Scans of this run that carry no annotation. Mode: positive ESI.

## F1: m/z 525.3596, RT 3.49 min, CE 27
```
184.072 <1.00>
185.076 <0.52>
186.076 <0.63>
187.080 <0.14>
340.291 <0.06>
507.351 <0.04>
525.361 <0.05>
```

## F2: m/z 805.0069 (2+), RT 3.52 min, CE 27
```
86.096 <0.08>
104.106 <0.12>
133.085 <0.11>
146.981 <0.26>
173.496 <0.23>
173.505 <0.19>
485.261 <0.76>
486.263 <0.08>
544.334 <1.00>
545.338 <0.10>
```

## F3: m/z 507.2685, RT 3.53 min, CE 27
```
359.180 <0.01>
507.268 <1.00>
```

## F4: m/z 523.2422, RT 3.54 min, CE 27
```
104.106 <0.10>
184.072 <1.00>
185.075 <0.24>
505.345 <0.05>
523.242 <0.03>
```

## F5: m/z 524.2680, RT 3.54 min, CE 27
```
104.106 <0.14>
105.110 <0.04>
184.072 <1.00>
185.076 <0.38>
186.076 <0.28>
339.287 <0.05>
506.348 <0.07>
524.271 <0.04>
```

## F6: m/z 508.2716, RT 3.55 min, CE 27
```
184.072 <0.01>
508.271 <1.00>
```

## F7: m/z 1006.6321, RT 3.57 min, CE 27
```
104.106 <0.21>
184.072 <1.00>
504.341 <0.09>
522.352 <0.34>
```

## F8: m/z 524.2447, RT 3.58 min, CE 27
```
104.106 <0.27>
105.110 <0.09>
184.072 <1.00>
185.076 <0.40>
186.076 <0.28>
339.287 <0.05>
463.217 <0.04>
506.348 <0.11>
524.247 <0.13>
```

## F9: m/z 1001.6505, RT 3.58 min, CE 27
```
104.106 <0.25>
184.072 <1.00>
504.341 <0.12>
522.352 <0.51>
```

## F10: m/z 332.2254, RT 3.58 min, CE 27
```
86.336 <0.03>
86.372 <0.03>
96.395 <0.03>
110.202 <0.03>
126.280 <0.03>
162.330 <0.03>
172.438 <0.03>
173.497 <0.13>
174.356 <0.03>
332.225 <1.00>
```

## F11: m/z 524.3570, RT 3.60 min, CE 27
```
86.096 <0.03>
104.106 <0.33>
105.110 <0.11>
184.072 <1.00>
185.076 <0.41>
186.076 <0.27>
339.287 <0.04>
463.217 <0.05>
506.348 <0.13>
524.358 <0.23>
```

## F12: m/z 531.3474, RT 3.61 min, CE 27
```
111.080 <0.06>
133.100 <1.00>
134.104 <0.47>
149.095 <0.19>
150.098 <0.10>
153.090 <0.10>
171.100 <0.24>
172.104 <0.09>
189.111 <0.24>
190.114 <0.10>
```

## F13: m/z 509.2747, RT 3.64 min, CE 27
```
173.500 <0.03>
361.186 <0.01>
509.274 <1.00>
```

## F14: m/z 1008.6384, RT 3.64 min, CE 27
```
104.106 <0.34>
105.110 <0.07>
184.072 <1.00>
185.076 <0.16>
505.345 <0.07>
522.352 <0.21>
523.242 <0.75>
523.355 <0.29>
524.245 <0.73>
524.357 <0.15>
```

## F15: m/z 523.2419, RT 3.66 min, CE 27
```
104.106 <0.33>
105.110 <0.08>
184.072 <1.00>
185.076 <0.24>
505.345 <0.12>
523.242 <0.13>
```

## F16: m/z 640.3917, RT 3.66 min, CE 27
```
111.091 <0.28>
156.112 <1.00>
```

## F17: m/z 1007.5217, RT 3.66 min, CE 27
```
104.106 <0.38>
105.110 <0.04>
184.072 <1.00>
185.076 <0.11>
504.342 <0.11>
505.345 <0.09>
507.268 <0.03>
522.352 <0.33>
523.242 <0.51>
523.355 <0.31>
```

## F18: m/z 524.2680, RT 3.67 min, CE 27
```
86.096 <0.03>
104.106 <0.40>
105.110 <0.13>
184.072 <1.00>
185.076 <0.39>
186.076 <0.27>
339.287 <0.05>
463.217 <0.09>
506.348 <0.15>
```

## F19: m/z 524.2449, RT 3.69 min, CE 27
```
86.096 <0.04>
104.106 <0.40>
105.110 <0.13>
184.072 <1.00>
185.076 <0.38>
186.076 <0.27>
339.287 <0.06>
463.217 <0.12>
506.348 <0.14>
524.241 <0.27>
```

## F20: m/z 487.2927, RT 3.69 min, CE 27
```
91.054 <0.05>
133.100 <1.00>
134.104 <0.66>
135.107 <0.16>
149.095 <0.06>
150.098 <0.05>
171.101 <0.03>
375.169 <0.08>
```

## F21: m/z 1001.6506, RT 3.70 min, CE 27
```
104.106 <0.34>
184.072 <1.00>
504.342 <0.15>
522.352 <0.64>
```

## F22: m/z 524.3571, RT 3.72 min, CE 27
```
86.096 <0.03>
104.106 <0.38>
105.110 <0.12>
184.072 <1.00>
185.076 <0.41>
186.076 <0.28>
339.287 <0.05>
463.217 <0.10>
506.348 <0.14>
524.358 <0.26>
```

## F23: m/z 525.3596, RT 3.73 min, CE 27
```
104.106 <0.47>
105.110 <0.21>
184.072 <1.00>
185.076 <0.58>
186.076 <0.68>
187.080 <0.12>
340.291 <0.15>
464.220 <0.22>
507.350 <0.16>
525.361 <0.38>
```

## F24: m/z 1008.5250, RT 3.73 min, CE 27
```
104.106 <0.39>
148.838 <0.08>
148.849 <0.09>
184.072 <1.00>
185.076 <0.17>
522.352 <0.20>
523.242 <0.64>
523.355 <0.25>
524.245 <0.60>
524.357 <0.17>
```

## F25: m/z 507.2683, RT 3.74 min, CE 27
```
359.181 <0.01>
507.269 <1.00>
```

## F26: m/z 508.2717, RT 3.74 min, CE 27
```
336.324 <0.01>
360.184 <0.01>
508.272 <1.00>
```

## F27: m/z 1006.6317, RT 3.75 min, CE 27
```
104.106 <0.32>
184.072 <1.00>
504.341 <0.12>
522.352 <0.48>
```

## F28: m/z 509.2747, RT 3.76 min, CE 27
```
173.501 <0.02>
337.326 <0.01>
509.275 <1.00>
```

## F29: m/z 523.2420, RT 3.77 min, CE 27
```
104.107 <0.28>
105.110 <0.06>
184.072 <1.00>
185.076 <0.24>
505.345 <0.11>
523.242 <0.17>
```

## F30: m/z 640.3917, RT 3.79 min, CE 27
```
111.091 <0.28>
156.112 <1.00>
```

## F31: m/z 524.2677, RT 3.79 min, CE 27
```
104.106 <0.32>
105.110 <0.12>
167.979 <0.03>
184.072 <1.00>
185.076 <0.38>
186.076 <0.26>
339.287 <0.08>
463.217 <0.13>
506.348 <0.13>
```

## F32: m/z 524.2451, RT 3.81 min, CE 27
```
104.106 <0.33>
105.110 <0.10>
167.979 <0.03>
184.072 <1.00>
185.076 <0.38>
186.076 <0.26>
339.287 <0.10>
463.216 <0.15>
506.348 <0.12>
524.249 <0.34>
```

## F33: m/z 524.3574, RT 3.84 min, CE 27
```
86.096 <0.03>
104.106 <0.32>
105.110 <0.10>
184.072 <1.00>
185.076 <0.40>
186.076 <0.27>
339.287 <0.08>
463.216 <0.13>
506.348 <0.12>
524.358 <0.22>
```

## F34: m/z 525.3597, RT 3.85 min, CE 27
```
104.106 <0.42>
105.110 <0.20>
184.072 <1.00>
185.076 <0.56>
186.076 <0.61>
187.080 <0.15>
340.290 <0.21>
464.219 <0.25>
507.351 <0.15>
525.361 <0.28>
```

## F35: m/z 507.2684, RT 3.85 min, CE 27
```
359.181 <0.02>
507.268 <1.00>
```

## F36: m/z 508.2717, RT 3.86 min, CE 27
```
336.324 <0.01>
359.180 <0.01>
360.184 <0.01>
508.272 <1.00>
```

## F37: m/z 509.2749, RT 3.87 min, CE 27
```
337.327 <0.01>
361.186 <0.01>
405.688 <0.01>
405.754 <0.01>
430.273 <0.01>
509.275 <1.00>
```

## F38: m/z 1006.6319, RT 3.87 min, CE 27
```
102.033 <0.04>
104.106 <0.32>
184.072 <1.00>
190.077 <0.04>
405.901 <0.04>
405.971 <0.05>
468.256 <0.04>
504.341 <0.15>
522.352 <0.47>
637.148 <0.04>
```

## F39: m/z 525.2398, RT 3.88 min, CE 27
```
104.106 <0.20>
105.110 <0.10>
184.072 <0.73>
185.076 <0.35>
186.076 <0.41>
187.080 <0.11>
340.290 <0.23>
464.220 <0.23>
507.348 <0.09>
525.239 <1.00>
```

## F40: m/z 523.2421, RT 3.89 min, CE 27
```
104.106 <0.23>
105.110 <0.05>
184.072 <1.00>
185.076 <0.23>
505.345 <0.08>
523.242 <0.18>
```

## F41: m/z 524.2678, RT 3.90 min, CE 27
```
104.106 <0.26>
105.110 <0.08>
167.979 <0.05>
184.072 <1.00>
185.076 <0.40>
186.076 <0.26>
339.287 <0.15>
463.217 <0.16>
506.348 <0.11>
```

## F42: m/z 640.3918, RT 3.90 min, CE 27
```
111.091 <0.29>
156.112 <1.00>
```

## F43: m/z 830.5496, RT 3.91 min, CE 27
```
86.096 <0.03>
148.831 <0.06>
148.842 <0.09>
148.853 <0.05>
184.072 <0.85>
473.261 <0.06>
507.268 <1.00>
507.311 <0.04>
532.335 <0.05>
714.078 <0.05>
```

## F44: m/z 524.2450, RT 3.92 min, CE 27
```
104.106 <0.25>
105.110 <0.07>
167.979 <0.05>
184.072 <1.00>
185.076 <0.40>
186.076 <0.28>
339.287 <0.16>
463.216 <0.17>
506.348 <0.10>
524.246 <0.34>
```

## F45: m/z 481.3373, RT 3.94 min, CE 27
```
281.195 <0.04>
309.296 <0.02>
332.218 <0.02>
339.287 <0.08>
340.290 <0.68>
451.293 <0.03>
452.299 <0.28>
481.337 <1.00>
```

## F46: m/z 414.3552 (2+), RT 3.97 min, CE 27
```
85.028 <0.22>
144.101 <0.01>
173.502 <0.02>
220.933 <0.01>
253.251 <0.02>
271.152 <0.01>
355.282 <0.10>
414.355 <1.00>
```

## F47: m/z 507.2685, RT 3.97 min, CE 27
```
359.181 <0.02>
507.268 <1.00>
```

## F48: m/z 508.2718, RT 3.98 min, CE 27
```
336.324 <0.01>
359.181 <0.01>
360.184 <0.01>
508.272 <1.00>
```

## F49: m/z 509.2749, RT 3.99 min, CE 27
```
173.504 <0.01>
360.183 <0.01>
361.186 <0.01>
509.274 <1.00>
```

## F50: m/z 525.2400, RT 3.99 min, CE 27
```
104.106 <0.13>
167.979 <0.05>
184.072 <0.44>
185.076 <0.23>
186.077 <0.26>
187.080 <0.07>
339.287 <0.05>
340.290 <0.22>
464.219 <0.15>
525.240 <1.00>
```

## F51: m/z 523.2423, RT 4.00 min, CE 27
```
104.106 <0.20>
105.110 <0.05>
184.072 <1.00>
185.076 <0.24>
505.345 <0.07>
523.242 <0.33>
```

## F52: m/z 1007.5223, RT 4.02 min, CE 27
```
184.072 <0.08>
523.242 <1.00>
```

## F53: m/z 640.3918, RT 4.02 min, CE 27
```
111.091 <0.26>
156.112 <1.00>
```

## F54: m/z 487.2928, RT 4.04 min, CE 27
```
91.054 <0.05>
133.100 <1.00>
134.104 <0.65>
135.107 <0.17>
147.079 <0.03>
149.095 <0.06>
150.098 <0.04>
171.100 <0.04>
375.169 <0.11>
```

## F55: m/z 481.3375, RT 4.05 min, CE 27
```
281.196 <0.04>
282.203 <0.02>
332.218 <0.02>
339.287 <0.09>
340.290 <0.67>
451.293 <0.02>
452.298 <0.28>
481.337 <1.00>
```

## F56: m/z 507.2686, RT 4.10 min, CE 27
```
359.180 <0.02>
507.268 <1.00>
```

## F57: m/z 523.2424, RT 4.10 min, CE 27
```
104.106 <0.21>
105.110 <0.04>
184.072 <1.00>
185.076 <0.24>
505.345 <0.08>
523.242 <0.52>
```

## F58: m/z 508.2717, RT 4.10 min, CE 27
```
359.180 <0.01>
360.184 <0.01>
508.271 <1.00>
```

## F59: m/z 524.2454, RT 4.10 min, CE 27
```
104.106 <0.25>
105.110 <0.08>
167.979 <0.08>
184.072 <0.99>
185.076 <0.38>
186.076 <0.24>
339.287 <0.26>
463.216 <0.18>
506.348 <0.09>
524.243 <1.00>
```

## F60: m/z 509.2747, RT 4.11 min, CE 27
```
360.185 <0.01>
509.275 <1.00>
```

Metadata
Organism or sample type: Helicoverpa armigera
MS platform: Thermo Fusion Tribrid Orbitrap
Study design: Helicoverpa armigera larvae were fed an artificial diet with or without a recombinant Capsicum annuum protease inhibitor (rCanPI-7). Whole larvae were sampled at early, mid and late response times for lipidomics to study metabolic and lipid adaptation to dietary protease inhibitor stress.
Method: positive mode
Treatment: artificial diet (control)
Material: whole larvae
Medium: artificial diet
Time: early response (0.5-6 h)
Project: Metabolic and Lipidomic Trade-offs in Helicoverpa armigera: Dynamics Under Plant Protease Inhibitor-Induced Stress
